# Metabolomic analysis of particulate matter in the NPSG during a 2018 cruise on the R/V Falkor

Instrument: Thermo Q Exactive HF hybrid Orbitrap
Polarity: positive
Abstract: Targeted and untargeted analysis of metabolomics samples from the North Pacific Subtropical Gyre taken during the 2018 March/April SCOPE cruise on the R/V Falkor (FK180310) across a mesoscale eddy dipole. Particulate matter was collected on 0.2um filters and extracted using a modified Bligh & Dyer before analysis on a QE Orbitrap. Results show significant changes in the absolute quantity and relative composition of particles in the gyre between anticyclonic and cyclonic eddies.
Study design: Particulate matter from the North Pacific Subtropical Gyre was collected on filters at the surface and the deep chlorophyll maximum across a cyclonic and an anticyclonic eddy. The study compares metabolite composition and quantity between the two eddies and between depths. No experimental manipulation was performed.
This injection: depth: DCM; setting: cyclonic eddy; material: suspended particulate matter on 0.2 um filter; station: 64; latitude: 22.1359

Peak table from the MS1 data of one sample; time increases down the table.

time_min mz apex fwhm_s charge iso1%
3.05 411.989 9.0e4 27 - -
3.05 239.089 6.3e4 69 - -
3.05 259.154 6.1e4 15 - -
3.05 140.079 6.1e4 9 - -
3.05 452.249 5.5e4 20 - -
3.05 442.869 5.2e4 12 - -
3.05 147.092 4.9e4 5 - -
3.07 232.127 1.1e5 17 - -
3.10 283.283 5.0e4 6 - -
3.11 113.071 6.4e4 53 - -
3.13 116.071 1.7e5 28 - -
3.13 125.079 1.2e5 20 - -
3.13 93.045 1.1e5 23 - -
3.13 256.155 7.0e4 25 - -
3.13 144.928 6.9e4 58 - -
3.13 278.211 5.8e4 31 - -
3.13 427.231 5.7e4 41 - -
3.13 443.226 5.6e4 22 - -
3.13 295.115 5.1e4 6 - -
3.14 249.154 2.6e5 22 - -
3.14 251.164 9.7e4 144 - -
3.14 270.133 8.1e4 39 - -
3.14 119.069 6.4e4 30 - -
3.14 343.212 5.2e4 16 - -
3.16 323.147 6.2e4 5 - -
3.16 243.207 6.1e4 32 - -
3.16 140.071 4.9e4 11 - -
3.17 397.184 5.5e4 10 - -
3.17 251.985 5.2e4 6 - -
3.19 383.153 8.4e4 21 - -
3.19 322.222 7.0e4 11 - -
3.19 357.152 6.8e4 108 - -
3.19 103.087 5.7e4 11 - -
3.20 154.080 1.1e5 16 - -
3.20 172.091 1.1e5 17 - -
3.23 84.045 4.4e4 10 - -
3.26 112.051 7.2e4 38 - -
3.26 87.045 4.4e4 7 - -
3.28 214.064 5.6e4 14 - -
3.31 137.107 5.1e4 6 - -
